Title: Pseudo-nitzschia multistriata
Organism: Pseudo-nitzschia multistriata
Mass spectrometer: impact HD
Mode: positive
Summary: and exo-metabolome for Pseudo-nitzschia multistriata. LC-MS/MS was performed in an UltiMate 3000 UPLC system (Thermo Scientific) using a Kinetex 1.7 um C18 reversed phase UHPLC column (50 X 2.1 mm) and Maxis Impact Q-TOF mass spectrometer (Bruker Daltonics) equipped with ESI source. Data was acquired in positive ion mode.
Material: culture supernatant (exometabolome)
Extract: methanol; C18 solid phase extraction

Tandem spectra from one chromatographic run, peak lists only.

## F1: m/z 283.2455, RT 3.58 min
x 79.0074 | int 39
x 81.0239 | int 53
x 83.0401 | int 61
x 93.0267 | int 72
x 95.0431 | int 87
x 97.0222 | int 47
x 97.0587 | int 59
x 107.0450 | int 87
x 109.0609 | int 52
x 121.0631 | int 88
x 135.0820 | int 100
x 139.0777 | int 33
x 149.0989 | int 62
x 163.1173 | int 37

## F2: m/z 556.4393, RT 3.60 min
x 85.0579 | int 7
x 89.0161 | int 51
x 123.0437 | int 8
x 133.0504 | int 100
x 134.0526 | int 8
x 177.0827 | int 34
x 221.1160 | int 5
x 239.1280 | int 9
x 371.2173 | int 33
x 372.2209 | int 5
x 553.3561 | int 14
x 554.3414 | int 7
x 554.3841 | int 6
x 556.4331 | int 5

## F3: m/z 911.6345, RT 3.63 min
x 89.0156 | int 4
x 117.0530 | int 3
x 133.0503 | int 10
x 160.0115 | int 2
x 175.0677 | int 1
x 177.0829 | int 4
x 213.1959 | int 2
x 257.2289 | int 2
x 301.2560 | int 1
x 419.2648 | int 1
x 891.6396 | int 1
x 908.6575 | int 5
x 909.6192 | int 37
x 911.6342 | int 100

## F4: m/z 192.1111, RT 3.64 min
x 91.0103 | int 44
x 109.0245 | int 19
x 118.0267 | int 3
x 119.0122 | int 100
x 120.0154 | int 5
x 192.1118 | int 10

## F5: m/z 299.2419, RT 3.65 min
x 81.0233 | int 5
x 83.0405 | int 5
x 95.0428 | int 10
x 107.0454 | int 6
x 109.0609 | int 13
x 121.0637 | int 6
x 123.0799 | int 7
x 127.0746 | int 7
x 133.0652 | int 7
x 147.0836 | int 5
x 259.0196 | int 100
x 272.0286 | int 58
x 286.0458 | int 25
x 287.0529 | int 17

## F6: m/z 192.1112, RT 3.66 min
x 71.9965 | int 2
x 91.0104 | int 50
x 92.0156 | int 6
x 109.0249 | int 17
x 118.0265 | int 3
x 119.0119 | int 100
x 120.0153 | int 11
x 192.1111 | int 8

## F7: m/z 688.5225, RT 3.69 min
x 89.0154 | int 65
x 113.0933 | int 15
x 115.0364 | int 35
x 133.0500 | int 100
x 160.0114 | int 28
x 177.0828 | int 47
x 229.1206 | int 16
x 312.1448 | int 18
x 341.2501 | int 28
x 355.2723 | int 20
x 369.2502 | int 14
x 605.4190 | int 16
x 685.4131 | int 28
x 686.4035 | int 15

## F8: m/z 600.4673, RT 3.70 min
x 85.0574 | int 13
x 86.9987 | int 9
x 89.0157 | int 78
x 117.0519 | int 11
x 133.0501 | int 100
x 134.0547 | int 9
x 169.1651 | int 10
x 177.0829 | int 51
x 213.1975 | int 10
x 257.2260 | int 12
x 281.2289 | int 17
x 299.2430 | int 18
x 415.2423 | int 10
x 583.4406 | int 13

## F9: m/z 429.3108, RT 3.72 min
x 256.0466 | int 1
x 296.0806 | int 1
x 297.0890 | int 1
x 298.0950 | int 1
x 309.0905 | int 13
x 310.0937 | int 3
x 311.1036 | int 3
x 330.0710 | int 1
x 350.1317 | int 1
x 351.1404 | int 11
x 352.1434 | int 3
x 355.0989 | int 5
x 356.1026 | int 1
x 429.3110 | int 100

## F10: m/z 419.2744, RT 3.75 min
x 81.0241 | int 23
x 85.0199 | int 35
x 109.0251 | int 59
x 110.0324 | int 21
x 113.0568 | int 14
x 141.0567 | int 100
x 159.0161 | int 40
x 187.0148 | int 48
x 187.0688 | int 9
x 201.1418 | int 14
x 327.2213 | int 13
x 359.2494 | int 11
x 387.2468 | int 69
x 388.2487 | int 14

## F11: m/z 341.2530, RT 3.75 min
x 81.0245 | int 5
x 95.0433 | int 3
x 109.0624 | int 3
x 121.0619 | int 3
x 123.0807 | int 3
x 135.0830 | int 4
x 137.0978 | int 4
x 147.0798 | int 4
x 151.1142 | int 3
x 175.1152 | int 3
x 286.1632 | int 5
x 323.1796 | int 3
x 339.2983 | int 3
x 341.2532 | int 100

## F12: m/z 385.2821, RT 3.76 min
x 79.0085 | int 6
x 95.0429 | int 6
x 97.0241 | int 7
x 109.0605 | int 14
x 115.0349 | int 11
x 121.0638 | int 8
x 135.0816 | int 18
x 137.0966 | int 6
x 153.0939 | int 6
x 163.1165 | int 15
x 181.1330 | int 9
x 192.1129 | int 13
x 383.2650 | int 15
x 385.2810 | int 100

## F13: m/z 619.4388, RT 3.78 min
x 133.0510 | int 1
x 351.9494 | int 1
x 393.9616 | int 1
x 413.9682 | int 1
x 415.9637 | int 1
x 455.9811 | int 1
x 475.9883 | int 1
x 477.9841 | int 3
x 540.0034 | int 8
x 541.0060 | int 1
x 558.0160 | int 2
x 617.3649 | int 2
x 617.4307 | int 1
x 619.4391 | int 100

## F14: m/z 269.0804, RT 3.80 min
x 184.0065 | int 5
x 197.0163 | int 4
x 212.0049 | int 8
x 213.0122 | int 54
x 214.0150 | int 8
x 225.0135 | int 16
x 226.0209 | int 14
x 239.0307 | int 7
x 240.0387 | int 17
x 241.0466 | int 100
x 242.0498 | int 15
x 253.0476 | int 8
x 254.0553 | int 6
x 269.0808 | int 68

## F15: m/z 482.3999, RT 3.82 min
x 89.0157 | int 82
x 90.0182 | int 6
x 117.0309 | int 11
x 119.0466 | int 8
x 133.0500 | int 100
x 134.0534 | int 11
x 137.0627 | int 6
x 145.0649 | int 7
x 177.0831 | int 43
x 178.0892 | int 6
x 195.0944 | int 7
x 239.1274 | int 15
x 283.1573 | int 56
x 284.1635 | int 7

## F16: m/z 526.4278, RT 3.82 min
x 85.0564 | int 7
x 89.0159 | int 59
x 106.0238 | int 8
x 133.0504 | int 100
x 160.0135 | int 7
x 177.0833 | int 35
x 183.1815 | int 6
x 195.0947 | int 6
x 239.1272 | int 6
x 327.1875 | int 20
x 509.4014 | int 7
x 523.2854 | int 15
x 524.2903 | int 7
x 524.3346 | int 7

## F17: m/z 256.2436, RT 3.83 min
x 74.0126 | int 2
x 83.0411 | int 1
x 88.0314 | int 11
x 97.0585 | int 1
x 100.0353 | int 1
x 102.0500 | int 13
x 116.0688 | int 4
x 130.0867 | int 3
x 144.1049 | int 2
x 158.1228 | int 2
x 172.1400 | int 1
x 186.1576 | int 1
x 227.1224 | int 2
x 256.2434 | int 100

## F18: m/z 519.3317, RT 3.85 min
x 121.0272 | int 9
x 121.0632 | int 44
x 149.0630 | int 100
x 150.0667 | int 12
x 177.0624 | int 61
x 178.0682 | int 12
x 181.0939 | int 18
x 209.0930 | int 41
x 210.0972 | int 7
x 241.1221 | int 10
x 367.2549 | int 6
x 459.3078 | int 13
x 487.3040 | int 15
x 517.3680 | int 15

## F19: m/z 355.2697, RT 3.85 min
x 95.0423 | int 1
x 109.0601 | int 1
x 111.0776 | int 1
x 121.0627 | int 1
x 123.0776 | int 1
x 141.0915 | int 1
x 233.1305 | int 1
x 284.0296 | int 3
x 298.1617 | int 1
x 314.1005 | int 1
x 315.1100 | int 1
x 328.1190 | int 2
x 342.1341 | int 1
x 355.2696 | int 100

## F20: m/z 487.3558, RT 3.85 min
x 93.0259 | int 1
x 109.0587 | int 2
x 111.0397 | int 2
x 128.0686 | int 2
x 131.0150 | int 1
x 155.0721 | int 1
x 165.0954 | int 1
x 186.0832 | int 4
x 205.0975 | int 1
x 253.1048 | int 1
x 431.3433 | int 3
x 484.3337 | int 1
x 485.3398 | int 21
x 487.3558 | int 100

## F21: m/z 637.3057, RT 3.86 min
x 147.0834 | int 8
x 239.0249 | int 5
x 295.0927 | int 3
x 337.0103 | int 36
x 338.0142 | int 5
x 393.0765 | int 41
x 394.0800 | int 7
x 469.1116 | int 9
x 525.1765 | int 42
x 526.1796 | int 11
x 581.2415 | int 100
x 582.2446 | int 33
x 583.2476 | int 7
x 637.3060 | int 28

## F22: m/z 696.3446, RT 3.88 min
x 160.0118 | int 7
x 186.0857 | int 7
x 337.0114 | int 8
x 393.0762 | int 20
x 525.1771 | int 24
x 581.2412 | int 98
x 582.2454 | int 33
x 583.2464 | int 6
x 637.3051 | int 53
x 638.3076 | int 19
x 659.2884 | int 100
x 660.2931 | int 18
x 693.4538 | int 14
x 694.4475 | int 7

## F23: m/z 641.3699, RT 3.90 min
x 123.0034 | int 5
x 124.0121 | int 5
x 210.0617 | int 12
x 223.0704 | int 7
x 309.1148 | int 21
x 323.1325 | int 10
x 341.1984 | int 24
x 359.2089 | int 6
x 365.1814 | int 14
x 409.1783 | int 5
x 473.1764 | int 52
x 474.1782 | int 11
x 475.1754 | int 4
x 641.3763 | int 100

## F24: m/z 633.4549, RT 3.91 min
x 113.0203 | int 9
x 337.0099 | int 2
x 393.0762 | int 2
x 465.2029 | int 7
x 466.2054 | int 2
x 495.2160 | int 6
x 497.2307 | int 48
x 498.2337 | int 14
x 499.2369 | int 3
x 525.1780 | int 2
x 581.2394 | int 3
x 631.3427 | int 2
x 631.4397 | int 2
x 633.4554 | int 100

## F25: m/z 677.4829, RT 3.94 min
x 160.0110 | int 3
x 184.0462 | int 6
x 457.3054 | int 4
x 475.3204 | int 3
x 541.2789 | int 2
x 581.2410 | int 4
x 675.4095 | int 100
x 677.4816 | int 89

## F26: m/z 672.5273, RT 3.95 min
x 141.0190 | int 10
x 180.9984 | int 12
x 201.0656 | int 100
x 202.0684 | int 19
x 283.0903 | int 9
x 313.1054 | int 11
x 369.1717 | int 33
x 370.1748 | int 10
x 457.3056 | int 11
x 557.2038 | int 10
x 613.2670 | int 20
x 614.2782 | int 13
x 669.3364 | int 18
x 670.3361 | int 11

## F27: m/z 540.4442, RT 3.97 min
x 89.0148 | int 66
x 133.0499 | int 77
x 177.0831 | int 44
x 223.0417 | int 67
x 225.0192 | int 58
x 282.2643 | int 39
x 284.9936 | int 79
x 285.9926 | int 44
x 299.0453 | int 93
x 300.0467 | int 41
x 355.0583 | int 100
x 356.0612 | int 65
x 357.0553 | int 60
x 538.4060 | int 92

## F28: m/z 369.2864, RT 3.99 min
x 107.0100 | int 1
x 113.9989 | int 5
x 123.0422 | int 2
x 128.0169 | int 12
x 160.0115 | int 14
x 174.0288 | int 4
x 193.0705 | int 4
x 268.9576 | int 2
x 279.0987 | int 2
x 284.9932 | int 6
x 299.0479 | int 3
x 313.2159 | int 2
x 314.1677 | int 1
x 369.2866 | int 100

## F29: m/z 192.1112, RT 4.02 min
x 91.0105 | int 60
x 92.0142 | int 3
x 109.0251 | int 24
x 118.0258 | int 4
x 119.0117 | int 100
x 120.0160 | int 8
x 192.1109 | int 7

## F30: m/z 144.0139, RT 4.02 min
x 70.9458 | int 3
x 85.9738 | int 4
x 97.9647 | int 2
x 98.9843 | int 3
x 111.9816 | int 39
x 112.9900 | int 100
x 113.9941 | int 8
x 114.9838 | int 2
x 121.9279 | int 11
x 126.0004 | int 28
x 127.0026 | int 3
x 144.0145 | int 32

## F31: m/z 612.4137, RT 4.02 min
x 117.0526 | int 4
x 175.1028 | int 4
x 186.0955 | int 1
x 233.1524 | int 2
x 283.2459 | int 3
x 313.1841 | int 1
x 389.2403 | int 3
x 447.2859 | int 3
x 609.2766 | int 3
x 609.3379 | int 22
x 609.4736 | int 1
x 610.2761 | int 3
x 610.3420 | int 13
x 612.4138 | int 100

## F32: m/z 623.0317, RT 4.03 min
x 283.2457 | int 5
x 331.9407 | int 7
x 351.9491 | int 7
x 393.9604 | int 17
x 413.9697 | int 10
x 415.9637 | int 12
x 455.9806 | int 16
x 475.9866 | int 16
x 477.9837 | int 32
x 478.9831 | int 5
x 540.0035 | int 93
x 541.0057 | int 12
x 558.0137 | int 28
x 623.0316 | int 100

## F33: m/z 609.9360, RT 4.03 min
x 115.0368 | int 29
x 117.0523 | int 100
x 157.0913 | int 23
x 175.1033 | int 79
x 233.1527 | int 40
x 313.1855 | int 22
x 389.2423 | int 43
x 447.2850 | int 29
x 505.3307 | int 37
x 563.3717 | int 25
x 607.3245 | int 47
x 607.3795 | int 23
x 607.4194 | int 39
x 608.3964 | int 22

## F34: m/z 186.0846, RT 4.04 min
x 66.9942 | int 2
x 82.0189 | int 13
x 83.0033 | int 3
x 94.0250 | int 3
x 95.0063 | int 2
x 98.9412 | int 2
x 100.0354 | int 6
x 105.0326 | int 2
x 114.0156 | int 2
x 126.0045 | int 3
x 156.0687 | int 2
x 186.0847 | int 100

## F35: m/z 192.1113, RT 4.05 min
x 64.9890 | int 2
x 91.0106 | int 55
x 92.0147 | int 4
x 100.0334 | int 3
x 109.0247 | int 18
x 118.0262 | int 4
x 119.0117 | int 100
x 120.0148 | int 8
x 192.1115 | int 8

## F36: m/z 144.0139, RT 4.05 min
x 70.9468 | int 3
x 80.0028 | int 6
x 85.9745 | int 4
x 111.9824 | int 36
x 112.9900 | int 100
x 113.9943 | int 10
x 121.9276 | int 8
x 126.0004 | int 33
x 127.0042 | int 3
x 131.9262 | int 4
x 144.0140 | int 31

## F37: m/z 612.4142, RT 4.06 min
x 117.0526 | int 3
x 175.1054 | int 3
x 233.1511 | int 2
x 309.2650 | int 3
x 310.2667 | int 3
x 389.2404 | int 2
x 447.2897 | int 3
x 506.3294 | int 2
x 581.3243 | int 2
x 609.3407 | int 24
x 609.3911 | int 7
x 610.3446 | int 14
x 610.4028 | int 6
x 612.4143 | int 100

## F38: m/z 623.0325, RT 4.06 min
x 289.9244 | int 5
x 331.9414 | int 7
x 351.9467 | int 9
x 393.9610 | int 16
x 413.9659 | int 13
x 415.9638 | int 15
x 455.9812 | int 16
x 475.9889 | int 15
x 477.9845 | int 39
x 478.9890 | int 6
x 540.0023 | int 86
x 541.0058 | int 11
x 558.0143 | int 33
x 623.0322 | int 100

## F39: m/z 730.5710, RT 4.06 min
x 89.0156 | int 19
x 117.0530 | int 8
x 123.0053 | int 9
x 133.0503 | int 27
x 177.0804 | int 13
x 184.0460 | int 100
x 201.0648 | int 12
x 351.1488 | int 12
x 597.3019 | int 10
x 686.4394 | int 11
x 727.4109 | int 14
x 728.4406 | int 10
x 728.4879 | int 14
x 730.5789 | int 13

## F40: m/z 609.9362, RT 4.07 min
x 115.0371 | int 4
x 133.0498 | int 4
x 175.1059 | int 2
x 309.2637 | int 100
x 310.2670 | int 24
x 311.2685 | int 3
x 447.2918 | int 3
x 606.3959 | int 5
x 606.8951 | int 16
x 607.3047 | int 3
x 607.4028 | int 9
x 607.5179 | int 3
x 607.8996 | int 3
x 608.4240 | int 2

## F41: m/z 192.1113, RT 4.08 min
x 91.0107 | int 53
x 92.0150 | int 5
x 109.0245 | int 19
x 110.0272 | int 3
x 118.0278 | int 4
x 119.0116 | int 100
x 120.0152 | int 7
x 192.1110 | int 7

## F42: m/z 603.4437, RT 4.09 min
x 89.0158 | int 2
x 123.0437 | int 1
x 133.0515 | int 3
x 144.0130 | int 2
x 163.0442 | int 2
x 177.0976 | int 4
x 207.0765 | int 2
x 263.1449 | int 2
x 309.2658 | int 1
x 599.4471 | int 1
x 600.4495 | int 18
x 601.3417 | int 1
x 601.4323 | int 15
x 603.4440 | int 100

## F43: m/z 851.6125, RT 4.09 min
x 113.0216 | int 3
x 119.0472 | int 1
x 133.0523 | int 2
x 274.2545 | int 1
x 383.2987 | int 1
x 437.3149 | int 13
x 438.3168 | int 5
x 439.1804 | int 1
x 848.4534 | int 1
x 848.5465 | int 1
x 848.6176 | int 1
x 849.4585 | int 1
x 849.5908 | int 19
x 851.6120 | int 100

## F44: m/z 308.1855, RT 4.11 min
x 83.0402 | int 1
x 95.0425 | int 1
x 97.0590 | int 1
x 107.0441 | int 1
x 121.0633 | int 1
x 135.0816 | int 1
x 149.0990 | int 1
x 252.1167 | int 1
x 278.1364 | int 4
x 279.1377 | int 1
x 292.1528 | int 20
x 293.1595 | int 20
x 294.1629 | int 4
x 308.1853 | int 100

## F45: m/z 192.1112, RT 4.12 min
x 91.0102 | int 53
x 92.0139 | int 4
x 109.0240 | int 20
x 118.0275 | int 3
x 119.0119 | int 100
x 120.0165 | int 8
x 192.1111 | int 9

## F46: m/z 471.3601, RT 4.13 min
x 137.0982 | int 3
x 144.0129 | int 4
x 160.0115 | int 5
x 167.1140 | int 5
x 186.0823 | int 3
x 245.1297 | int 3
x 257.1698 | int 3
x 295.1138 | int 10
x 309.2647 | int 9
x 357.2323 | int 3
x 361.1458 | int 3
x 398.2276 | int 3
x 469.3443 | int 42
x 471.3601 | int 100

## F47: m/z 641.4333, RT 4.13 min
x 117.0518 | int 3
x 175.1031 | int 3
x 233.1539 | int 2
x 255.1359 | int 1
x 313.1837 | int 1
x 331.1934 | int 1
x 389.2430 | int 2
x 447.2861 | int 3
x 505.3316 | int 2
x 563.3793 | int 1
x 621.4170 | int 2
x 639.2877 | int 1
x 639.3814 | int 3
x 641.4353 | int 100

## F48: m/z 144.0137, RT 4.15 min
x 80.0035 | int 2
x 85.9733 | int 2
x 98.9836 | int 4
x 111.9821 | int 25
x 112.9898 | int 100
x 113.9946 | int 5
x 114.9856 | int 3
x 121.9281 | int 19
x 123.9268 | int 2
x 126.0001 | int 23
x 144.0142 | int 28

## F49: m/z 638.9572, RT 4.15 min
x 117.0521 | int 100
x 133.0503 | int 37
x 157.0898 | int 37
x 175.1040 | int 58
x 233.1534 | int 36
x 284.2768 | int 33
x 313.1818 | int 35
x 331.1974 | int 35
x 389.2399 | int 70
x 447.2886 | int 72
x 501.2416 | int 99
x 505.3302 | int 77
x 563.3725 | int 40
x 637.3774 | int 98

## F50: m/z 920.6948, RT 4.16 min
x 87.0000 | int 30
x 89.0152 | int 100
x 117.0524 | int 20
x 131.0357 | int 20
x 133.0490 | int 89
x 177.0819 | int 51
x 221.1141 | int 27
x 311.1223 | int 25
x 357.3290 | int 40
x 837.6052 | int 33
x 903.6565 | int 33
x 917.5980 | int 41
x 918.5813 | int 33
x 920.6995 | int 72

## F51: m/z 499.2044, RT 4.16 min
x 123.0785 | int 7
x 141.0923 | int 9
x 144.0151 | int 4
x 155.0369 | int 5
x 195.1090 | int 5
x 295.0739 | int 20
x 296.0761 | int 5
x 379.1722 | int 22
x 380.1757 | int 4
x 421.2238 | int 17
x 422.2310 | int 5
x 425.1823 | int 8
x 497.3730 | int 7
x 499.2037 | int 100

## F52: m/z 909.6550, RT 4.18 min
x 113.0203 | int 1
x 173.1258 | int 1
x 907.6402 | int 20
x 909.6564 | int 100

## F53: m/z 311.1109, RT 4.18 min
x 71.9965 | int 58
x 114.0531 | int 37
x 121.0620 | int 11
x 123.0032 | int 10
x 123.0433 | int 18
x 128.0696 | int 22
x 142.9045 | int 100
x 156.1054 | int 30
x 170.1239 | int 14
x 184.1419 | int 13
x 198.1611 | int 10
x 256.2429 | int 31
x 309.1664 | int 11
x 311.1127 | int 16

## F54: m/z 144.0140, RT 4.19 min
x 80.0042 | int 2
x 98.9835 | int 3
x 111.9819 | int 25
x 112.9901 | int 100
x 113.9933 | int 8
x 114.9874 | int 2
x 121.9286 | int 16
x 123.9284 | int 3
x 126.0000 | int 21
x 127.0028 | int 3
x 131.9257 | int 4
x 144.0146 | int 21

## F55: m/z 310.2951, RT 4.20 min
x 71.9961 | int 49
x 100.0334 | int 12
x 114.0523 | int 27
x 121.0632 | int 6
x 128.0699 | int 21
x 142.0875 | int 19
x 142.9044 | int 24
x 156.1074 | int 14
x 170.1251 | int 9
x 184.1400 | int 8
x 198.1590 | int 11
x 268.2792 | int 4
x 308.1910 | int 5
x 310.2945 | int 100

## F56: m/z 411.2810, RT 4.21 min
x 123.0432 | int 5
x 233.1305 | int 4
x 287.1476 | int 5
x 299.1487 | int 5
x 313.1639 | int 16
x 314.1664 | int 2
x 355.2148 | int 100
x 356.2190 | int 25
x 357.2231 | int 3

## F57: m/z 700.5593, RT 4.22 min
x 85.0558 | int 19
x 89.0156 | int 67
x 117.0516 | int 23
x 123.0420 | int 19
x 131.0349 | int 23
x 133.0500 | int 100
x 160.0115 | int 38
x 177.0840 | int 38
x 184.0466 | int 42
x 311.1077 | int 21
x 313.2990 | int 20
x 683.5281 | int 24
x 697.3936 | int 19
x 698.4905 | int 21

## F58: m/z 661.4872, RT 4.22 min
x 117.0523 | int 1
x 133.0511 | int 1
x 144.0137 | int 1
x 175.1032 | int 1
x 184.0459 | int 1
x 186.0863 | int 1
x 495.2626 | int 1
x 496.2677 | int 1
x 515.3500 | int 1
x 551.3344 | int 1
x 607.3890 | int 1
x 658.4506 | int 1
x 659.4711 | int 13
x 661.4864 | int 100

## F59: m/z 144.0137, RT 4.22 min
x 80.0043 | int 3
x 84.9660 | int 3
x 111.9817 | int 45
x 112.9899 | int 100
x 113.9959 | int 6
x 114.9854 | int 6
x 121.9287 | int 19
x 126.0011 | int 27
x 127.0010 | int 2
x 131.9258 | int 3
x 144.0145 | int 29

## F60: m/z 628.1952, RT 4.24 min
x 167.0250 | int 13
x 223.0398 | int 65
x 225.0198 | int 36
x 284.9925 | int 53
x 285.9933 | int 16
x 299.0467 | int 57
x 300.0454 | int 26
x 355.0581 | int 100
x 356.0575 | int 27
x 357.0572 | int 25
x 359.0159 | int 30
x 360.0171 | int 12
x 371.0898 | int 19
x 373.0757 | int 12
